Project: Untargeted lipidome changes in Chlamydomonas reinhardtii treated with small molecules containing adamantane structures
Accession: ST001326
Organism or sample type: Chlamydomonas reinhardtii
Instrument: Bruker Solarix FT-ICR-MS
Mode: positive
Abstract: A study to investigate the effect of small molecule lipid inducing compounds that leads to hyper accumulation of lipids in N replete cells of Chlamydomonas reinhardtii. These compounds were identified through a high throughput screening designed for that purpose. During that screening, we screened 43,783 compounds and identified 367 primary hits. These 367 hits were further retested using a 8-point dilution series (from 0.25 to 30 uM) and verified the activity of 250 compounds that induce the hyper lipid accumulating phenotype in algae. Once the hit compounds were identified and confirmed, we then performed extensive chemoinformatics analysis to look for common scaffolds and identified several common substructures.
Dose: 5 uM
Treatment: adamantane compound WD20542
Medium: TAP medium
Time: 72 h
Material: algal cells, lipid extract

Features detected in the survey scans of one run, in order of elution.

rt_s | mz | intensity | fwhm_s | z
7 | 1927.932 | 3.9e6 | 3 | -
8 | 1923.793 | 2.7e6 | 3 | -
8 | 1944.665 | 2.6e6 | 3 | -
9 | 1932.087 | 4.9e6 | 3 | -
10 | 645.705 | 1.9e6 | 3 | -
12 | 1940.435 | 4.3e6 | 5 | -
13 | 1936.242 | 5.6e6 | 5 | -
13 | 645.764 | 2.8e6 | 4 | -
15 | 1927.921 | 3.9e6 | 8 | -
21 | 1944.653 | 2.8e6 | 18 | -
26 | 645.541 | 2.4e6 | 6 | -
29 | 1932.105 | 4.9e6 | 5 | -
35 | 1932.061 | 5.1e6 | 7 | -
35 | 1923.765 | 2.8e6 | 7 | -
35 | 1940.459 | 4.2e6 | 7 | -
37 | 645.556 | 2.0e6 | 5 | -
39 | 1936.267 | 5.5e6 | 7 | -
39 | 1940.437 | 4.5e6 | 16 | -
44 | 1936.243 | 5.7e6 | 16 | -
45 | 1923.790 | 2.8e6 | 14 | -
45 | 1927.929 | 4.1e6 | 14 | -
49 | 645.551 | 2.7e6 | 6 | -
53 | 1936.172 | 5.7e6 | 7 | -
53 | 1927.842 | 4.1e6 | 7 | -
55 | 1931.997 | 5.2e6 | 7 | -
57 | 646.023 | 2.0e6 | 5 | -
61 | 1944.609 | 2.8e6 | 15 | -
64 | 1932.052 | 5.0e6 | 4 | -
65 | 1944.629 | 2.7e6 | 6 | -
67 | 1923.745 | 2.9e6 | 35 | -
67 | 644.712 | 2.4e6 | 3 | -
69 | 1932.039 | 5.2e6 | 17 | -
71 | 644.650 | 2.6e6 | 7 | -
73 | 1936.214 | 5.6e6 | 29 | -
73 | 1940.407 | 4.5e6 | 17 | -
75 | 644.685 | 2.8e6 | 5 | -
77 | 1944.617 | 2.7e6 | 29 | -
83 | 1932.042 | 5.0e6 | 13 | -
84 | 1923.747 | 3.0e6 | 13 | -
86 | 644.618 | 2.9e6 | 4 | -
86 | 1940.399 | 4.3e6 | 6 | -
89 | 1940.420 | 4.4e6 | 7 | -
90 | 1927.898 | 4.0e6 | 7 | -
92 | 644.745 | 3.1e6 | 4 | -
92 | 644.281 | 2.2e6 | 4 | -
93 | 644.706 | 2.9e6 | 4 | -
96 | 1923.707 | 2.8e6 | 12 | -
102 | 644.287 | 1.9e6 | 4 | -
110 | 1940.361 | 4.5e6 | 30 | -
115 | 1936.167 | 5.6e6 | 8 | -
116 | 1923.700 | 2.9e6 | 30 | -
118 | 1940.386 | 4.4e6 | 10 | -
119 | 1944.589 | 2.8e6 | 45 | -
120 | 644.792 | 2.8e6 | 4 | -
120 | 645.255 | 2.0e6 | 9 | -
122 | 1923.724 | 2.9e6 | 10 | -
124 | 644.818 | 2.0e6 | 9 | -
126 | 644.891 | 2.7e6 | 5 | -
132 | 1923.676 | 2.9e6 | 6 | -
132 | 1936.140 | 5.7e6 | 5 | -
132 | 1927.813 | 4.0e6 | 6 | -
132 | 1944.548 | 2.7e6 | 6 | -
133 | 1936.180 | 5.6e6 | 25 | -
134 | 1940.332 | 4.5e6 | 5 | -
134 | 644.376 | 1.9e6 | 2 | -
134 | 1932.009 | 5.1e6 | 45 | -
134 | 645.274 | 2.1e6 | 3 | -
137 | 644.439 | 2.2e6 | 6 | -
138 | 644.903 | 3.0e6 | 5 | -
140 | 1931.975 | 5.1e6 | 7 | -
140 | 1923.678 | 2.9e6 | 7 | -
142 | 644.856 | 2.4e6 | 6 | -
142 | 645.320 | 2.0e6 | 5 | -
142 | 1936.148 | 5.6e6 | 7 | -
144 | 645.276 | 2.3e6 | 4 | -
144 | 644.809 | 2.8e6 | 4 | -
144 | 644.345 | 2.1e6 | 5 | -
144 | 762.822 | 2.0e6 | 6 | -
146 | 1944.557 | 2.7e6 | 13 | -
147 | 645.364 | 2.1e6 | 4 | -
149 | 1940.352 | 4.5e6 | 13 | -
149 | 1927.824 | 4.3e6 | 13 | -
152 | 1923.709 | 2.8e6 | 5 | -
157 | 1944.614 | 2.8e6 | 7 | -
158 | 1932.028 | 5.1e6 | 9 | -
160 | 1936.203 | 5.6e6 | 9 | -
160 | 1927.868 | 4.1e6 | 9 | -
162 | 644.864 | 2.7e6 | 2 | -
164 | 644.812 | 2.6e6 | 4 | -
166 | 1940.340 | 4.4e6 | 5 | -
169 | 1944.576 | 2.6e6 | 3 | -
170 | 1923.700 | 2.7e6 | 3 | -
174 | 644.403 | 2.2e6 | 5 | -
174 | 762.876 | 2.0e6 | 4 | -
175 | 1944.604 | 2.7e6 | 10 | -
178 | 1927.859 | 4.3e6 | 13 | -
182 | 644.915 | 2.6e6 | 7 | -
186 | 1923.717 | 2.8e6 | 11 | -
190 | 1936.190 | 5.7e6 | 20 | -
190 | 645.518 | 2.8e6 | 5 | -
191 | 1932.012 | 5.1e6 | 11 | -
191 | 645.989 | 2.0e6 | 5 | -
194 | 1936.157 | 5.8e6 | 12 | -
195 | 645.637 | 2.7e6 | 5 | 2
196 | 1923.719 | 2.7e6 | 10 | -
198 | 1932.015 | 5.1e6 | 10 | -
206 | 1936.186 | 5.8e6 | 16 | -
206 | 645.749 | 2.5e6 | 3 | -
207 | 1940.364 | 4.6e6 | 35 | -
209 | 646.374 | 2.0e6 | 4 | -
209 | 645.446 | 2.0e6 | 5 | -
210 | 1927.828 | 4.4e6 | 23 | -
210 | 1923.688 | 3.0e6 | 23 | -
210 | 645.887 | 2.4e6 | 5 | -
211 | 1931.984 | 5.3e6 | 23 | -
212 | 1936.151 | 5.7e6 | 9 | -
218 | 645.824 | 2.1e6 | 7 | -
219 | 1932.018 | 5.2e6 | 16 | -
220 | 1944.580 | 2.9e6 | 6 | -
222 | 1927.855 | 4.1e6 | 8 | -
224 | 646.327 | 2.1e6 | 6 | -
226 | 1940.386 | 4.5e6 | 16 | -
233 | 1936.191 | 5.7e6 | 20 | -
233 | 645.881 | 2.2e6 | 9 | -
235 | 1936.222 | 5.7e6 | 7 | -
236 | 1940.414 | 4.5e6 | 7 | -
237 | 1944.626 | 2.7e6 | 7 | -
238 | 1932.047 | 5.1e6 | 7 | -
242 | 646.395 | 2.2e6 | 5 | -
243 | 1936.178 | 5.7e6 | 3 | -
243 | 1944.582 | 2.7e6 | 3 | -
247 | 1923.743 | 2.8e6 | 18 | -
247 | 645.395 | 2.0e6 | 5 | -
250 | 1944.616 | 2.8e6 | 18 | -
253 | 645.456 | 2.0e6 | 6 | -
265 | 1927.911 | 4.1e6 | 9 | -
267 | 1944.644 | 2.9e6 | 9 | -
267 | 1923.773 | 2.9e6 | 9 | -
271 | 1940.402 | 4.6e6 | 13 | -
271 | 1927.883 | 4.1e6 | 9 | -
271 | 1923.745 | 3.0e6 | 9 | -
271 | 646.046 | 2.4e6 | 6 | -
271 | 646.512 | 2.1e6 | 5 | -
273 | 646.068 | 2.7e6 | 5 | -
273 | 645.601 | 2.1e6 | 8 | -
273 | 646.533 | 2.1e6 | 10 | -
275 | 1944.615 | 2.8e6 | 9 | -
279 | 1932.039 | 5.3e6 | 15 | -
283 | 1932.075 | 5.1e6 | 11 | -
283 | 1923.781 | 2.8e6 | 10 | -
286 | 1936.249 | 5.7e6 | 10 | -
286 | 645.921 | 2.2e6 | 5 | -
287 | 1927.919 | 4.2e6 | 10 | -
287 | 645.987 | 2.3e6 | 5 | -
287 | 1944.652 | 2.9e6 | 10 | -
289 | 1940.439 | 4.5e6 | 11 | -
291 | 1923.747 | 2.9e6 | 5 | -
304 | 645.944 | 2.1e6 | 7 | -
317 | 1944.637 | 2.8e6 | 43 | -
317 | 1923.776 | 2.8e6 | 10 | -
317 | 645.847 | 1.9e6 | 4 | -
319 | 1927.900 | 4.2e6 | 27 | -
327 | 1923.806 | 2.9e6 | 31 | -
328 | 645.792 | 2.5e6 | 3 | -
335 | 1932.068 | 5.3e6 | 63 | -
335 | 1927.946 | 4.4e6 | 33 | -
337 | 645.898 | 2.7e6 | 4 | -
338 | 645.826 | 2.8e6 | 3 | -
338 | 645.358 | 2.1e6 | 11 | -
338 | 646.290 | 2.1e6 | 8 | -
339 | 1936.278 | 5.8e6 | 33 | -
343 | 646.247 | 2.0e6 | 7 | -
356 | 1944.684 | 2.8e6 | 29 | -
357 | 645.758 | 2.5e6 | 5 | -
357 | 646.223 | 1.9e6 | 4 | -
358 | 1940.470 | 4.7e6 | 37 | -
361 | 646.123 | 2.3e6 | 7 | -
363 | 645.228 | 2.1e6 | 7 | -
364 | 1923.825 | 2.9e6 | 19 | -
365 | 645.640 | 2.7e6 | 5 | -
368 | 1936.300 | 5.7e6 | 13 | -
371 | 1944.704 | 2.8e6 | 25 | -
375 | 646.111 | 2.3e6 | 3 | -
377 | 1940.487 | 4.5e6 | 22 | -
378 | 645.741 | 2.6e6 | 7 | -
378 | 645.275 | 2.0e6 | 10 | -
379 | 764.209 | 1.9e6 | 3 | -
382 | 1923.789 | 2.9e6 | 12 | -
386 | 1932.111 | 5.1e6 | 29 | -
386 | 646.159 | 2.1e6 | 11 | -
386 | 645.229 | 2.0e6 | 7 | -
388 | 1936.259 | 5.7e6 | 9 | -
391 | 1927.913 | 4.2e6 | 23 | -
394 | 646.142 | 2.0e6 | 9 | -
398 | 1944.653 | 2.8e6 | 33 | -
398 | 645.732 | 2.6e6 | 4 | -
398 | 646.196 | 2.0e6 | 3 | -
398 | 645.268 | 1.9e6 | 4 | -
399 | 1940.439 | 4.5e6 | 23 | -
400 | 1932.070 | 5.2e6 | 23 | -
401 | 1936.245 | 5.8e6 | 23 | -
402 | 1923.774 | 2.9e6 | 23 | -
406 | 645.742 | 2.0e6 | 4 | -
415 | 645.668 | 2.7e6 | 6 | -
415 | 646.135 | 2.0e6 | 6 | -
417 | 645.249 | 1.9e6 | 4 | -
418 | 1936.178 | 5.8e6 | 7 | -
418 | 646.174 | 1.9e6 | 7 | -
419 | 1940.369 | 4.5e6 | 7 | -
420 | 646.081 | 2.0e6 | 10 | -
422 | 1927.884 | 4.3e6 | 11 | -
424 | 645.573 | 2.1e6 | 6 | -
428 | 1944.628 | 2.9e6 | 19 | -
428 | 1927.898 | 4.0e6 | 7 | -
435 | 1940.380 | 4.7e6 | 7 | -
435 | 1927.858 | 4.3e6 | 8 | -
435 | 1944.594 | 2.7e6 | 8 | -
436 | 1940.422 | 4.4e6 | 7 | -
436 | 1944.632 | 2.8e6 | 7 | -
436 | 1936.190 | 5.7e6 | 8 | -
436 | 646.111 | 2.2e6 | 10 | -
436 | 645.181 | 2.1e6 | 6 | -
437 | 1927.898 | 4.4e6 | 7 | -
438 | 1936.229 | 5.6e6 | 7 | -
438 | 1932.053 | 5.1e6 | 7 | -
442 | 1936.187 | 5.6e6 | 3 | -
443 | 1923.716 | 2.8e6 | 3 | -
444 | 645.671 | 2.9e6 | 5 | -
450 | 645.626 | 2.7e6 | 5 | -
454 | 646.120 | 2.1e6 | 5 | -
456 | 646.152 | 1.9e6 | 9 | 2
456 | 646.183 | 2.1e6 | 5 | -
456 | 645.254 | 2.0e6 | 3 | -
457 | 1927.869 | 4.3e6 | 28 | -
458 | 645.752 | 2.6e6 | 7 | -
464 | 1936.202 | 5.8e6 | 28 | -
464 | 1940.392 | 4.6e6 | 23 | -
465 | 1923.729 | 2.9e6 | 21 | -
469 | 1944.600 | 2.9e6 | 22 | -
472 | 645.630 | 2.2e6 | 6 | -
472 | 645.741 | 2.1e6 | 3 | -
474 | 1944.598 | 2.9e6 | 26 | -
479 | 1940.390 | 4.6e6 | 26 | -
480 | 1936.190 | 5.7e6 | 23 | -
480 | 1932.017 | 5.2e6 | 23 | -
480 | 1927.850 | 4.1e6 | 7 | -
487 | 646.044 | 2.2e6 | 6 | -
487 | 645.112 | 2.1e6 | 5 | -
488 | 645.579 | 3.0e6 | 6 | -
495 | 1931.989 | 5.3e6 | 12 | -
496 | 1923.695 | 3.0e6 | 12 | -
498 | 1927.833 | 4.3e6 | 12 | -
500 | 1940.355 | 4.6e6 | 12 | -
504 | 1932.033 | 5.2e6 | 14 | -
504 | 645.844 | 2.8e6 | 10 | -
504 | 645.379 | 2.2e6 | 10 | -
507 | 1936.207 | 5.7e6 | 14 | -
507 | 1923.730 | 2.9e6 | 15 | -
508 | 646.343 | 2.0e6 | 5 | -
510 | 1940.400 | 4.5e6 | 14 | -
513 | 646.380 | 2.0e6 | 5 | -
514 | 1944.601 | 2.8e6 | 15 | -
517 | 645.865 | 2.7e6 | 7 | -
517 | 646.334 | 2.1e6 | 4 | -
520 | 1923.707 | 2.9e6 | 21 | -
522 | 645.867 | 2.4e6 | 4 | -
524 | 1936.174 | 5.7e6 | 24 | -
526 | 1940.360 | 4.5e6 | 12 | -
528 | 645.828 | 2.5e6 | 3 | -
528 | 645.362 | 2.1e6 | 3 | -
530 | 645.776 | 2.7e6 | 3 | -
537 | 645.850 | 2.8e6 | 6 | -
537 | 1944.562 | 2.8e6 | 9 | -
537 | 646.310 | 2.1e6 | 9 | -
537 | 645.384 | 2.1e6 | 3 | -
540 | 1931.991 | 5.3e6 | 9 | -
543 | 646.342 | 2.1e6 | 3 | -
545 | 1936.191 | 5.7e6 | 17 | -
547 | 645.433 | 1.9e6 | 5 | 2
551 | 1923.723 | 2.9e6 | 20 | -
551 | 645.400 | 2.2e6 | 7 | -
554 | 1940.383 | 4.6e6 | 20 | -
554 | 1927.860 | 4.2e6 | 17 | -
556 | 1944.595 | 2.8e6 | 17 | -
557 | 645.916 | 2.5e6 | 3 | -
561 | 1927.844 | 4.3e6 | 14 | -
561 | 645.393 | 1.9e6 | 5 | -
561 | 645.433 | 2.2e6 | 11 | -
561 | 646.365 | 2.2e6 | 13 | -
563 | 1944.575 | 2.9e6 | 17 | -
570 | 1931.968 | 5.2e6 | 6 | -
571 | 1923.708 | 2.9e6 | 13 | -
573 | 645.960 | 2.7e6 | 6 | -
582 | 645.970 | 2.2e6 | 5 | -
583 | 1923.745 | 2.9e6 | 37 | -
586 | 1944.610 | 2.9e6 | 31 | -
589 | 1932.035 | 5.2e6 | 37 | -
589 | 646.389 | 1.9e6 | 9 | -
593 | 645.959 | 2.7e6 | 7 | -
594 | 645.985 | 2.0e6 | 3 | -
594 | 646.450 | 1.9e6 | 2 | -
603 | 1940.399 | 4.6e6 | 37 | -
606 | 1927.882 | 4.2e6 | 37 | -
606 | 645.712 | 1.9e6 | 5 | -
619 | 646.095 | 2.7e6 | 5 | -
619 | 646.562 | 2.1e6 | 4 | -
619 | 645.630 | 2.1e6 | 7 | -
620 | 1923.776 | 2.8e6 | 47 | -
621 | 1940.429 | 4.5e6 | 47 | -
625 | 645.481 | 2.6e6 | 3 | -
625 | 645.018 | 1.9e6 | 3 | -
630 | 1944.637 | 2.9e6 | 47 | -
637 | 645.983 | 1.9e6 | 2 | -
641 | 1932.067 | 5.2e6 | 47 | -
641 | 645.490 | 2.1e6 | 3 | -
643 | 645.926 | 1.9e6 | 11 | -
647 | 1927.914 | 4.3e6 | 47 | -
647 | 645.866 | 2.2e6 | 5 | -
649 | 1936.239 | 5.8e6 | 47 | -
649 | 645.812 | 1.9e6 | 5 | -
653 | 645.464 | 2.8e6 | 5 | -
657 | 645.502 | 2.5e6 | 7 | -
661 | 645.437 | 2.7e6 | 3 | -
661 | 644.976 | 2.2e6 | 7 | -
662 | 645.489 | 2.8e6 | 7 | -
662 | 645.026 | 2.0e6 | 4 | -
662 | 645.955 | 2.0e6 | 7 | -
664 | 1923.749 | 2.9e6 | 9 | -
666 | 1944.603 | 2.9e6 | 14 | -
671 | 1936.205 | 5.7e6 | 14 | -
672 | 645.128 | 2.2e6 | 4 | -
675 | 1927.903 | 4.3e6 | 9 | -
678 | 1923.756 | 2.8e6 | 10 | -
678 | 645.981 | 2.3e6 | 4 | -
678 | 645.056 | 2.2e6 | 5 | -
678 | 1940.419 | 4.4e6 | 9 | -
686 | 1927.921 | 4.3e6 | 24 | -
686 | 1944.650 | 2.8e6 | 33 | -
686 | 645.302 | 3.0e6 | 6 | -
686 | 644.838 | 2.2e6 | 5 | -
692 | 763.599 | 1.9e6 | 6 | -
694 | 644.841 | 2.1e6 | 4 | -
700 | 1923.783 | 2.8e6 | 27 | -
702 | 645.302 | 2.0e6 | 3 | -
702 | 645.284 | 2.0e6 | 7 | -
706 | 645.731 | 2.2e6 | 5 | -
707 | 1932.104 | 5.0e6 | 3 | -
707 | 1940.469 | 4.3e6 | 3 | -
707 | 644.803 | 2.2e6 | 5 | -
708 | 1936.276 | 5.5e6 | 3 | -
710 | 1932.128 | 4.9e6 | 4 | -
710 | 1944.699 | 2.7e6 | 6 | -
711 | 1936.302 | 5.5e6 | 4 | -
712 | 645.797 | 1.9e6 | 5 | -
712 | 1927.972 | 4.2e6 | 4 | -
715 | 1932.104 | 5.4e6 | 21 | -
718 | 1936.269 | 5.9e6 | 6 | -
718 | 1940.458 | 4.5e6 | 6 | -
718 | 1944.680 | 2.8e6 | 21 | -
720 | 645.232 | 2.1e6 | 7 | -
721 | 645.697 | 2.9e6 | 9 | -
721 | 646.165 | 2.1e6 | 7 | -
722 | 1923.811 | 2.9e6 | 21 | -
726 | 646.130 | 2.1e6 | 3 | -
726 | 645.201 | 2.0e6 | 3 | -
729 | 645.643 | 2.3e6 | 7 | -
732 | 1940.473 | 4.6e6 | 19 | -
732 | 645.726 | 2.6e6 | 3 | -
734 | 1936.281 | 5.7e6 | 19 | -
736 | 645.660 | 2.8e6 | 10 | -
739 | 1932.054 | 5.3e6 | 11 | -
740 | 1944.629 | 2.8e6 | 11 | -
741 | 1936.227 | 5.8e6 | 11 | -
744 | 1932.093 | 5.1e6 | 6 | -
745 | 1927.938 | 4.1e6 | 6 | -
745 | 1923.801 | 2.8e6 | 6 | -
746 | 1944.668 | 2.7e6 | 6 | -
748 | 645.708 | 2.6e6 | 13 | -
750 | 1923.764 | 2.8e6 | 7 | -
750 | 1940.418 | 4.5e6 | 7 | -
752 | 1944.626 | 2.7e6 | 7 | -
752 | 645.756 | 1.9e6 | 7 | -
754 | 1936.227 | 5.6e6 | 7 | -
758 | 1932.026 | 5.3e6 | 4 | -
758 | 1927.871 | 4.2e6 | 4 | -
758 | 1944.598 | 2.7e6 | 4 | -
760 | 645.532 | 2.6e6 | 6 | -
764 | 1927.929 | 4.2e6 | 10 | -
765 | 1944.657 | 2.7e6 | 10 | -
768 | 645.958 | 2.0e6 | 6 | -
769 | 1940.448 | 4.5e6 | 10 | -
770 | 629.188 | 2.6e6 | 13 | 1
772 | 1932.077 | 5.2e6 | 17 | -
774 | 629.167 | 2.2e6 | 15 | 1
778 | 1940.427 | 4.5e6 | 25 | -
780 | 1927.907 | 4.2e6 | 25 | -
793 | 645.718 | 2.3e6 | 7 | -
795 | 1923.776 | 2.9e6 | 34 | -
797 | 645.767 | 2.4e6 | 5 | -
798 | 1940.447 | 4.4e6 | 9 | -
